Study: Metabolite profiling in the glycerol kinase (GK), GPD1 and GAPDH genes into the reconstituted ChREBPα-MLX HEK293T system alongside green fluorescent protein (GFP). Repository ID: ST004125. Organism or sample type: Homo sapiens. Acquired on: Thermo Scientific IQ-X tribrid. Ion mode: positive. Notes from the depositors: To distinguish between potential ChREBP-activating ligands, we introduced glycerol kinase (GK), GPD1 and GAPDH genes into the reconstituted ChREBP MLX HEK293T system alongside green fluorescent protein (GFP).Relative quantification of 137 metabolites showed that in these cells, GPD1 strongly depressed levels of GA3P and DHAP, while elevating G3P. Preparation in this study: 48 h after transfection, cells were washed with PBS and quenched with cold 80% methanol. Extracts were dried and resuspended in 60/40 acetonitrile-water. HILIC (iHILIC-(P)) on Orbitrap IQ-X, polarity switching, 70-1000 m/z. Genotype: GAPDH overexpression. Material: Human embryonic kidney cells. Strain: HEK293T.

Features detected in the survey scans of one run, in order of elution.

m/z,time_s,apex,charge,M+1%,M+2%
985.972,611,3.3e4,-,-,-
340.064,612,8.1e4,-,-,-
604.923,612,4.6e4,-,-,-
383.129,617,6.6e4,2,26,-
969.194,617,5.5e4,-,-,-
969.338,617,5.1e4,-,-,-
775.212,617,4.5e4,-,-,-
104.103,617,3.9e4,-,-,-
166.098,617,3.9e4,-,-,-
969.480,617,3.7e4,-,-,-
968.907,617,3.6e4,-,-,-
250.988,617,3.6e4,-,-,-
306.077,619,1.6e5,-,-,-
156.077,619,1.6e5,-,-,-
188.116,619,1.6e5,2,18,-
95.061,619,1.2e5,-,-,-
375.225,619,1.1e5,-,-,-
266.056,619,9.5e4,-,-,-
609.939,619,8.2e4,1,24,-
161.129,619,6.5e4,-,-,-
306.264,619,6.5e4,-,-,-
228.110,619,6.1e4,-,-,-
122.081,619,5.0e4,-,-,-
241.155,619,4.8e4,-,-,-
127.087,619,3.9e4,-,-,-
209.165,619,3.9e4,-,-,-
277.095,619,3.9e4,-,-,-
405.010,619,3.6e4,-,-,-
199.181,620,4.0e5,1,13,-
188.176,620,2.7e5,-,-,-
289.238,620,2.5e5,1,19,-
208.170,620,1.8e5,-,-,-
171.138,620,1.8e5,1,11,-
190.108,620,1.7e5,1,13,-
88.076,620,1.6e5,-,-,-
194.154,620,1.3e5,-,-,-
172.153,620,8.0e4,-,-,-
250.082,620,7.2e4,-,-,-
587.970,620,7.1e4,-,-,-
207.124,620,6.9e4,-,-,-
165.114,620,4.4e4,-,-,-
240.160,620,4.2e4,-,-,-
279.160,620,4.2e4,-,-,-
125.107,620,3.9e4,-,-,-
421.174,620,3.8e4,-,-,-
189.135,620,3.6e4,-,-,-
90.055,622,4.0e5,1,4,-
99.055,622,2.0e5,-,-,-
212.165,622,1.5e5,-,-,-
194.118,622,1.4e5,-,-,-
125.071,622,1.4e5,-,-,-
371.316,622,1.1e5,1,34,-
202.181,622,1.1e5,-,-,-
234.077,622,8.4e4,-,-,-
228.113,622,8.1e4,-,-,-
251.167,622,7.5e4,1,28,-
310.202,622,7.5e4,-,-,-
226.144,622,6.5e4,-,-,-
117.066,622,6.4e4,-,-,-
111.055,622,6.0e4,-,-,-
149.024,622,5.0e4,-,-,-
845.154,622,4.6e4,-,-,-
151.097,622,3.9e4,-,-,-
251.175,622,3.8e4,-,-,-
143.082,622,3.7e4,-,-,-
243.027,623,9.8e4,-,-,-
400.942,623,3.9e4,-,-,-
416.916,623,3.9e4,-,-,-
224.128,623,3.4e4,-,-,-
334.082,623,3.3e4,-,-,-
76.076,625,1.3e5,-,-,-
788.812,625,5.8e4,-,-,-
344.050,625,5.7e4,-,-,-
718.956,625,5.1e4,-,-,-
340.020,625,4.8e4,-,-,-
306.094,626,4.4e5,1,9,-
681.000,626,2.1e5,1,13,-
378.960,626,1.3e5,-,-,-
702.981,626,5.8e4,-,-,-
154.990,626,4.9e4,-,-,-
362.986,626,4.8e4,-,-,-
704.947,626,3.4e4,-,-,-
258.111,628,4.1e5,-,-,-
263.088,628,9.6e4,-,-,-
845.084,628,4.4e4,-,-,-
341.004,630,5.4e5,1,8,3
204.033,630,2.2e5,1,7,-
186.022,630,1.6e5,1,8,-
823.989,630,1.3e5,1,18,-
232.028,630,1.3e5,-,-,-
845.959,630,1.0e5,1,34,-
352.093,630,4.6e4,-,-,-
522.989,630,3.8e4,-,-,-
404.000,630,3.3e4,-,-,-
112.051,631,1.7e5,-,-,-
228.117,631,5.3e4,-,-,-
250.023,631,5.0e4,-,-,-
521.948,631,4.7e4,-,-,-
358.031,631,3.8e4,-,-,-
258.663,633,8.3e4,2,42,-
